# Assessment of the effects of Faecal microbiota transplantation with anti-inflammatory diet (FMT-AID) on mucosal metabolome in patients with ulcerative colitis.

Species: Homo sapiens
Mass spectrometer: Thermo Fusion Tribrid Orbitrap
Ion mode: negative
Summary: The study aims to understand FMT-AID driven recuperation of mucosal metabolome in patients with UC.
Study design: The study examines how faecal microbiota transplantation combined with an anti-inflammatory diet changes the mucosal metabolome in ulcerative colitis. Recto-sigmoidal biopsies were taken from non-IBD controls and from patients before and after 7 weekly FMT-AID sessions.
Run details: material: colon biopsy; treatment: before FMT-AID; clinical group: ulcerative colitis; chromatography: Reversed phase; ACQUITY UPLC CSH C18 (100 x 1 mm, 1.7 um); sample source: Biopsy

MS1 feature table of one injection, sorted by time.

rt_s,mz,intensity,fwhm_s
250,293.0548,1.6e4,16
250,320.0733,1.6e4,13
250,308.1617,1.2e4,21
250,508.2027,1.1e4,11
250,410.0320,1.0e4,14
250,208.0544,7.1e3,87
250,326.9037,6.3e3,13
250,102.9486,6.2e3,11
250,240.8709,5.8e3,11
250,162.9397,5.0e3,13
250,160.9762,4.7e3,11
251,335.8911,6.4e4,99
251,616.0915,4.3e4,16
251,257.0780,4.2e4,11
251,255.0447,2.1e4,7
251,158.9409,2.0e4,297
251,440.8890,1.8e4,14
251,375.8781,1.7e4,20
251,196.9854,1.4e4,20
251,231.0446,1.4e4,9
251,101.9407,1.3e4,291
251,248.9189,1.1e4,14
251,403.8786,9.0e3,16
251,345.0437,8.7e3,23
251,286.9699,8.1e3,21
251,150.0262,7.8e3,14
251,320.8865,6.4e3,18
251,497.5690,6.4e3,14
251,297.9009,6.4e3,13
251,396.8914,6.3e3,11
251,327.8593,6.2e3,11
251,309.8702,6.2e3,14
253,90.9940,5.0e4,23
253,299.0539,1.7e4,52
253,200.0928,1.5e4,421
253,126.0195,1.2e4,472
253,238.9969,1.1e4,231
253,273.1095,1.0e4,7
253,116.9145,1.0e4,222
253,437.8486,9.8e3,14
253,139.0035,9.8e3,172
253,421.8836,9.5e3,14
253,514.8934,9.3e3,9
253,508.8764,9.0e3,13
253,443.8657,9.0e3,13
253,85.0293,8.9e3,259
253,306.9377,8.8e3,41
253,337.8886,8.4e3,7
253,385.8738,7.8e3,87
253,259.9339,7.1e3,18
253,174.9307,6.6e3,21
255,123.0086,4.3e4,407
255,181.0367,2.8e4,13
255,112.9990,2.2e4,18
255,446.9061,1.7e4,18
255,170.0458,1.6e4,387
255,433.1232,1.3e4,11
255,154.9748,1.3e4,20
255,221.0820,9.6e3,210
255,212.9976,7.6e3,32
255,331.1626,6.8e3,13
255,225.0170,6.7e3,39
257,382.2002,2.0e4,7
257,460.1076,1.8e4,43
257,162.9337,1.4e4,96
257,251.1138,1.4e4,11
257,359.8712,9.8e3,18
257,123.0280,7.3e3,30
257,280.9385,6.5e3,11
259,344.0403,5.7e4,52
259,277.0866,2.5e4,7
259,426.1269,1.4e4,13
259,100.0038,8.8e3,242
259,190.9460,6.7e3,11
260,351.0561,8.2e4,9
260,422.9873,2.9e4,12
260,337.0445,1.5e4,52
260,497.9921,1.4e4,11
260,360.0716,1.3e4,23
260,490.9745,1.3e4,11
260,414.1997,1.2e4,7
260,633.0870,8.6e3,50
260,227.1290,6.7e3,11
260,103.9200,6.3e3,25
262,362.0173,7.7e4,11
262,161.0818,5.6e4,11
262,245.1144,3.9e4,11
262,249.0494,3.3e4,11
262,138.9874,3.0e4,164
262,368.0341,2.5e4,9
262,542.0608,2.1e4,7
262,238.9129,1.9e4,18
262,246.9943,1.8e4,9
262,89.0256,1.7e4,46
262,313.9981,1.7e4,11
262,450.1553,1.7e4,7
262,265.0044,1.6e4,9
262,213.1245,1.4e4,21
262,423.9876,1.3e4,11
262,472.9697,1.3e4,11
262,436.0216,1.0e4,9
262,187.0612,9.8e3,18
262,284.0657,9.8e3,7
262,169.0506,9.4e3,107
262,306.9990,9.4e3,9
262,484.9576,8.8e3,7
262,151.0260,8.7e3,11
262,540.9572,6.5e3,11
262,205.0871,6.1e3,14
262,332.9920,6.1e3,7
264,354.9998,8.7e4,11
264,300.0467,6.9e4,9
264,428.0678,6.1e4,9
264,436.1398,4.9e4,11
264,426.0690,4.3e4,11
264,312.0025,4.1e4,12
264,197.0585,4.0e4,57
264,430.0047,3.8e4,12
264,404.9823,3.2e4,12
264,310.0022,3.1e4,11
264,376.9818,2.2e4,12
264,358.9767,2.2e4,12
264,431.0760,2.1e4,9
264,351.0054,1.6e4,9
264,263.9971,1.5e4,7
264,318.0100,1.5e4,11
264,278.0522,1.3e4,7
264,147.0451,1.1e4,20
264,173.0455,9.5e3,39
264,434.1241,9.3e3,9
264,491.9755,7.7e3,7
264,444.9692,7.3e3,9
264,191.0561,6.7e3,52
264,224.9993,6.5e3,46
264,225.1133,5.9e3,29
266,437.5827,5.6e4,7
266,655.1137,3.3e4,9
266,300.1818,3.1e4,9
266,65.2362,1.6e4,7
266,399.1511,1.5e4,9
266,435.1260,1.5e4,9
266,183.0662,1.2e4,27
266,232.9446,9.9e3,167
266,300.1568,6.4e3,9
267,639.1187,4.3e4,12
267,296.1002,4.3e4,16
267,445.5801,4.2e4,11
267,609.1080,4.1e4,11
267,422.1606,1.9e4,7
267,232.9351,7.8e3,60
267,264.0127,5.6e3,12
269,422.0261,3.5e4,7
269,470.2258,2.9e4,11
269,190.0179,2.5e4,28
269,196.9854,1.7e4,14
269,141.0192,1.3e4,458
269,194.9898,8.8e3,124
271,405.0360,5.5e4,7
271,366.1309,2.7e4,7
271,476.0934,2.1e4,32
271,395.0071,1.6e4,7
271,168.0302,7.9e3,46
271,174.9605,7.8e3,21
271,187.9418,7.0e3,11
273,298.0699,6.5e4,71
273,165.0418,4.5e4,11
273,173.5388,1.1e4,46
273,284.1618,1.0e4,7
273,320.8865,8.1e3,16
273,414.2723,7.9e3,11
273,320.0519,7.8e3,37
273,566.0516,7.5e3,23
273,271.9295,6.7e3,16
273,219.9312,6.4e3,20
275,91.0130,4.8e4,32
275,294.0846,4.8e4,7
275,477.1729,4.5e4,9
275,241.0831,4.4e4,11
275,277.0598,3.9e4,9
275,304.0789,3.7e4,9
275,199.0224,2.6e4,5
275,279.0569,1.2e4,7
275,155.0349,1.0e4,348
275,113.0606,9.9e3,101
275,248.0779,9.8e3,64
275,301.1519,9.4e3,12
275,150.9823,7.5e3,11
275,352.1149,6.7e3,7
275,194.0458,6.4e3,14
275,172.0615,6.4e3,36
275,195.0510,5.7e3,16
276,219.0875,2.9e4,11
276,297.0843,2.5e4,9
276,126.0308,1.9e4,474
276,89.0334,1.5e4,69
276,112.0402,1.4e4,103
276,353.1833,1.4e4,12
276,167.0349,1.3e4,16
276,175.0611,1.0e4,59
276,311.8336,8.1e3,62
276,127.0035,7.3e3,50
276,420.8414,7.0e3,48
276,174.9812,6.6e3,53
278,651.0976,6.1e4,44
278,90.9974,1.1e4,14
278,385.8677,8.4e3,48
278,433.8715,8.0e3,52
278,212.9976,7.4e3,52
278,299.0733,7.0e3,41
278,227.1290,7.0e3,20
278,293.1145,6.2e3,7
278,165.0193,5.7e3,12
280,207.0511,7.4e4,190
280,611.1372,6.3e4,16
280,447.1922,2.2e4,7
280,196.9853,1.5e4,11
280,437.8485,1.2e4,53
280,403.8787,1.1e4,57
280,277.8769,9.4e3,146
280,205.0871,7.7e3,14
280,90.9081,6.6e3,37
282,595.1425,8.9e4,11
282,90.9943,4.6e4,12
282,91.0121,3.2e4,11
282,205.0718,3.1e4,350
282,112.9990,2.5e4,20
282,161.0818,2.3e4,11
282,299.0635,1.4e4,9
282,663.1302,1.2e4,9
282,143.9331,9.8e3,204
282,248.9189,9.1e3,46
282,283.9135,9.1e3,139
282,90.7728,7.4e3,18
282,103.9200,7.0e3,41
282,357.8730,6.8e3,12
282,515.2474,6.3e3,7
282,111.0450,6.1e3,39
283,158.0822,7.4e4,16
283,225.0882,4.3e4,9
283,146.9232,3.6e4,68
283,388.0653,2.7e4,245
283,222.9848,1.9e4,165
283,187.1088,1.4e4,16
283,286.9085,9.9e3,188
283,142.9531,9.5e3,46
283,379.0504,9.2e3,25
283,673.0795,8.3e3,48
283,368.8898,6.0e3,18
283,190.0510,5.0e3,14
285,91.0128,4.4e4,27
285,309.1089,4.1e4,7
285,249.0631,2.6e4,7
285,158.0458,1.5e4,403
285,111.0086,1.1e4,437
285,215.0521,7.4e3,78
285,137.0355,7.3e3,116
285,246.9365,6.9e3,37
285,188.8876,5.8e3,14
285,108.0453,5.7e3,11
285,251.9383,5.3e3,21
287,449.5883,3.1e4,18
287,531.3151,2.8e4,9
287,376.0666,1.4e4,60
287,143.0712,1.3e4,192
287,443.8656,1.2e4,167
287,186.9037,1.1e4,44
287,311.9345,7.9e3,52
287,640.1027,7.6e3,9
287,588.0754,7.4e3,45
287,439.8888,7.2e3,41
287,427.8587,7.0e3,48
289,572.1152,8.9e4,21
289,90.9938,4.8e4,18
289,156.0665,2.3e4,281
289,403.1448,1.7e4,11
289,651.3003,1.6e4,9
289,221.0933,1.5e4,7
289,444.2467,1.2e4,7
289,159.0298,1.1e4,183
289,245.0966,1.0e4,12
289,114.0559,9.3e3,57
289,247.1188,8.8e3,23
289,254.9171,8.7e3,187
289,155.0712,7.3e3,55
289,150.0262,6.7e3,20
289,582.8809,6.7e3,18
290,368.1692,2.5e4,7
290,112.9990,1.7e4,20
290,251.1138,1.4e4,7
290,196.9850,1.4e4,16
290,304.5262,7.9e3,39
292,454.2310,3.9e4,11
292,300.1818,2.3e4,9
292,153.0192,2.1e4,18
292,217.0718,1.9e4,9
292,259.1302,1.1e4,11
292,172.9578,6.3e3,32
292,225.1133,6.2e3,36
294,420.1449,3.5e4,9
294,387.0253,3.2e4,7
294,404.0155,3.1e4,9
294,147.0661,3.0e4,9
294,440.2152,1.6e4,11
294,345.1781,1.4e4,11
294,423.0019,1.2e4,50
294,245.1143,1.1e4,7
294,291.8651,7.7e3,75
294,300.1567,7.1e3,9
296,318.0288,3.8e4,7
296,464.2503,3.8e4,7
296,88.0402,3.2e4,11
296,348.0615,2.9e4,7
296,530.2736,2.9e4,9
296,354.0784,2.9e4,7
296,277.1195,2.6e4,9
296,396.1270,2.3e4,7
296,289.0906,1.3e4,7
296,276.0622,1.2e4,7
296,281.0991,1.0e4,7
296,187.9418,7.7e3,44
296,155.8740,5.8e3,28
298,352.1040,3.3e4,11
298,309.1129,1.8e4,57
298,254.0802,1.6e4,7
298,196.9851,1.6e4,36
298,215.0926,1.5e4,36
298,416.0491,1.1e4,7
298,244.1304,1.0e4,12
298,385.1731,1.0e4,7
298,227.8944,1.0e4,163
298,190.9460,7.8e3,20
298,163.8973,7.5e3,52
299,570.2895,1.2e4,7
299,219.0776,6.4e3,11
299,297.9009,6.0e3,41
301,274.0335,4.2e4,7
301,160.0403,2.4e4,11
301,549.0879,2.3e4,55
301,387.2251,2.0e4,7
301,359.8712,1.3e4,46
301,178.0509,1.3e4,18
301,513.1954,1.0e4,9
301,458.0872,9.5e3,27
301,150.9825,9.4e3,21
301,159.1026,7.7e3,149
301,289.9344,7.5e3,30
301,446.0721,7.2e3,14
303,146.9232,3.6e4,11
303,184.0615,2.4e4,12
303,438.0747,2.3e4,39
303,135.9019,8.7e3,160
303,396.8913,8.4e3,48
303,314.8740,6.4e3,18
305,91.0130,4.3e4,7
305,727.4003,3.8e4,9
305,371.9011,3.2e4,183
305,657.3220,2.5e4,7
305,314.1360,1.9e4,9
305,282.0362,1.5e4,149
305,116.9308,1.2e4,71
305,242.1763,1.0e4,364
305,174.9605,8.5e3,36
305,368.8898,7.0e3,20
305,150.9822,6.4e3,7
306,335.8911,6.8e4,201
306,184.9159,3.5e4,373
306,457.5857,2.6e4,37
306,216.0878,1.1e4,12
306,627.1333,9.1e3,34
306,148.9389,8.3e3,48
306,316.8875,8.3e3,32
306,172.0614,6.9e3,16
306,336.8561,6.6e3,14
308,253.1195,4.0e4,7
308,588.1102,3.1e4,55
308,246.8866,3.0e4,251
308,257.0643,1.7e4,7
308,483.2190,1.3e4,11
308,154.0509,1.3e4,433
308,392.1577,1.0e4,7
308,154.9961,8.5e3,240
308,330.8993,7.0e3,21
308,322.1411,5.3e3,7
310,189.0768,7.2e4,11
310,288.1567,3.2e4,14
310,369.8611,1.4e4,162
310,438.5762,8.5e3,30
310,162.9823,5.6e3,14
312,583.2737,4.5e4,11
312,565.0481,3.3e4,256
312,176.0386,1.7e4,11
312,488.1711,1.4e4,23
312,320.8865,9.3e3,146
312,150.9823,8.0e3,7
312,458.8618,5.7e3,18
314,149.0277,6.7e4,9
314,91.0127,4.8e4,12
314,146.9232,3.6e4,30
314,307.8907,2.7e4,59
314,961.3166,2.3e4,21
